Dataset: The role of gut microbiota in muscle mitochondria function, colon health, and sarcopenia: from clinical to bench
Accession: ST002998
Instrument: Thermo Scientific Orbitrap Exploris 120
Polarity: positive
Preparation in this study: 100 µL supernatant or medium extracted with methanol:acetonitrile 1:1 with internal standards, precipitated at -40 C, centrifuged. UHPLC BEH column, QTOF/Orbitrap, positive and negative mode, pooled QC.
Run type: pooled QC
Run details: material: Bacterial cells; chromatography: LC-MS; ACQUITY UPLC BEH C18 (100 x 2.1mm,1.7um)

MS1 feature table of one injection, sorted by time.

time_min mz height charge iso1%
2.84 330.2 5.0e6 - -
2.84 237.1 3.7e6 - -
2.84 769.5 2.6e6 1 44
2.84 72.6 2.5e6 - -
2.84 781.5 2.4e6 - -
2.84 893.6 1.9e6 - -
2.84 710.5 1.4e6 - -
2.84 812.5 1.2e6 1 50
2.84 326.7 1.2e6 - -
2.84 813.2 1.1e6 - -
2.84 312.2 7.4e5 - -
2.84 158.1 5.3e5 - -
2.84 826.2 4.6e5 1 78
2.85 690.4 6.9e6 1 33
2.85 239.1 4.2e6 - -
2.85 253.1 3.3e6 - -
2.85 479.2 3.1e6 1 25
2.85 456.3 2.5e6 1 30
2.85 74.9 1.8e6 - -
2.85 472.3 1.3e6 1 29
2.85 102.1 1.2e6 - -
2.85 827.2 1.0e6 1 57
2.85 112.1 1.0e6 - -
2.85 827.8 9.8e5 - -
2.85 135.0 9.1e5 - -
2.85 285.1 7.4e5 - -
2.85 324.1 7.1e5 - -
2.85 162.1 6.2e5 - -
2.85 75.0 5.5e5 - -
2.85 321.2 4.7e5 - -
2.86 518.3 3.2e6 - -
2.86 415.3 2.1e6 - -
2.86 827.4 1.9e6 1 54
2.86 208.2 1.8e6 - -
2.86 827.5 1.6e6 1 62
2.86 391.2 1.6e6 - -
2.86 856.9 1.3e6 - -
2.86 345.2 1.3e6 - -
2.86 856.5 1.0e6 1 52
2.86 218.1 9.5e5 - -
2.86 841.8 9.4e5 1 52
2.86 871.5 8.8e5 - -
2.86 842.2 8.6e5 1 63
2.86 842.5 7.7e5 1 70
2.86 857.2 7.7e5 - -
2.86 435.2 6.8e5 - -
2.86 478.3 5.9e5 - -
2.86 682.3 4.9e5 - -
2.86 89.5 4.6e5 - -
2.88 601.3 2.5e6 - -
2.88 465.3 2.3e6 1 28
2.88 604.3 1.8e6 1 23
2.88 428.2 9.0e5 - -
2.88 417.2 8.9e5 - -
2.88 272.2 8.5e5 - -
2.88 886.2 8.0e5 - -
2.88 900.9 7.7e5 - -
2.88 871.9 7.6e5 - -
2.88 871.2 6.4e5 - -
2.88 885.8 6.0e5 1 75
2.88 546.3 5.8e5 - -
2.88 789.4 5.4e5 - -
2.88 540.2 5.4e5 - -
2.88 197.1 5.0e5 - -
2.89 304.2 6.2e6 1 32
2.89 289.1 2.6e6 - -
2.89 427.2 1.9e6 - -
2.89 271.2 1.2e6 - -
2.89 288.2 9.7e5 - -
2.89 441.2 9.2e5 - -
2.89 421.2 7.1e5 - -
2.89 623.3 5.2e5 - -
2.89 776.5 4.9e5 - -
2.90 442.3 4.9e6 1 24
2.90 171.1 9.2e5 - -
2.90 598.3 9.0e5 1 38
2.90 165.1 4.7e5 - -
2.90 670.4 4.7e5 - -
2.91 1122.6 6.2e6 1 66
2.91 411.3 5.5e6 1 19
2.91 315.2 3.1e6 - -
2.91 116.1 2.4e6 - -
2.91 464.2 1.6e6 - -
2.91 433.2 1.3e6 1 21
2.91 714.4 1.2e6 1 51
2.91 1138.5 1.2e6 1 60
2.91 233.2 7.8e5 - -
2.91 122.3 7.5e5 - -
2.91 501.3 6.6e5 1 32
2.91 430.3 6.2e5 - -
2.92 349.2 1.7e6 - -
2.92 143.1 1.6e6 - -
2.92 287.2 1.2e6 - -
2.92 723.4 1.1e6 1 56
2.92 211.1 9.3e5 - -
2.92 510.3 4.7e5 1 37
2.93 561.3 2.5e6 - -
2.93 561.8 2.3e6 1 31
2.93 562.3 2.2e6 - -
2.93 587.3 2.1e6 - -
2.93 407.2 9.6e5 - -
2.93 492.3 8.8e5 - -
2.93 609.3 7.7e5 1 41
2.93 474.3 6.8e5 - -
2.93 398.2 6.0e5 - -
2.94 320.2 4.2e6 1 14
2.94 519.3 3.3e6 1 30
2.94 295.2 2.9e6 1 15
2.94 298.1 1.5e6 - -
2.94 312.2 1.3e6 - -
2.94 329.2 1.2e6 - -
2.94 965.6 1.1e6 - -
2.94 468.3 1.1e6 1 44
2.94 238.2 1.1e6 - -
2.94 342.2 8.9e5 - -
2.94 224.1 7.1e5 - -
2.94 490.3 7.0e5 - -
2.94 549.3 6.8e5 - -
2.94 336.2 6.0e5 1 33
2.94 541.3 5.8e5 1 24
2.94 566.3 5.5e5 - -
2.94 475.3 5.4e5 - -
2.94 460.3 4.9e5 1 31
2.94 375.2 4.6e5 - -
2.95 380.2 6.4e6 1 18
2.95 486.3 6.0e6 1 24
2.95 275.1 5.0e6 - -
2.95 402.2 4.5e6 1 26
2.95 206.1 3.6e6 - -
2.95 343.2 2.0e6 1 24
2.95 391.2 1.5e6 - -
2.95 373.3 1.1e6 - -
2.95 272.2 1.1e6 - -
2.95 479.3 1.0e6 - -
2.95 188.2 9.7e5 - -
2.95 202.1 9.2e5 - -
2.95 602.4 9.2e5 - -
2.95 424.2 8.5e5 - -
2.95 203.1 7.8e5 - -
2.95 785.4 7.7e5 1 30
2.95 293.2 7.5e5 - -
2.95 505.3 7.1e5 1 43
2.95 590.4 6.3e5 - -
2.95 457.2 6.2e5 - -
2.95 500.3 5.5e5 - -
2.95 285.1 5.3e5 - -
2.95 763.4 5.2e5 1 36
2.96 631.3 4.9e6 1 33
2.96 395.2 4.9e6 1 16
2.96 290.2 4.7e6 1 15
2.96 268.1 4.5e6 - -
2.96 365.2 3.3e6 - -
2.96 126.0 3.0e6 - -
2.96 435.2 2.0e6 1 35
2.96 676.4 1.9e6 1 39
2.96 331.2 1.9e6 - -
2.96 227.1 1.8e6 - -
2.96 491.3 1.7e6 - -
2.96 200.2 1.6e6 - -
2.96 401.3 1.4e6 - -
2.96 787.4 1.3e6 1 40
2.96 187.1 1.3e6 - -
2.96 431.2 1.2e6 1 27
2.96 353.2 1.2e6 - -
2.96 197.1 1.1e6 - -
2.96 535.3 1.0e6 - -
2.96 218.1 9.9e5 - -
2.96 303.1 9.2e5 - -
2.96 249.1 7.3e5 - -
2.96 302.2 6.6e5 - -
2.96 360.2 5.6e5 - -
2.97 340.2 5.2e6 1 18
2.97 354.2 3.9e6 1 15
2.97 207.1 2.2e6 - -
2.97 318.1 1.7e6 - -
2.97 550.3 1.5e6 - -
2.97 408.2 7.8e5 - -
2.97 159.1 7.4e5 - -
2.97 157.1 7.0e5 - -
2.97 423.2 6.9e5 - -
2.97 225.1 5.6e5 - -
2.97 199.1 4.9e5 - -
2.97 616.3 4.7e5 - -
2.99 264.1 1.8e6 1 12
2.99 201.1 1.4e6 - -
3.00 753.4 3.9e6 1 47
3.00 237.1 3.5e6 - -
3.00 347.2 9.5e5 - -
3.01 300.1 6.8e6 1 11
3.01 617.3 6.3e6 1 33
3.01 553.3 6.1e6 1 33
3.01 698.4 5.8e6 1 41
3.01 392.2 4.7e6 1 21
3.01 387.2 4.4e6 1 31
3.01 251.1 4.0e6 - -
3.01 723.4 3.8e6 1 40
3.01 351.2 3.3e6 1 18
3.01 377.2 3.3e6 - -
3.01 357.2 3.1e6 - -
3.01 148.1 2.5e6 - -
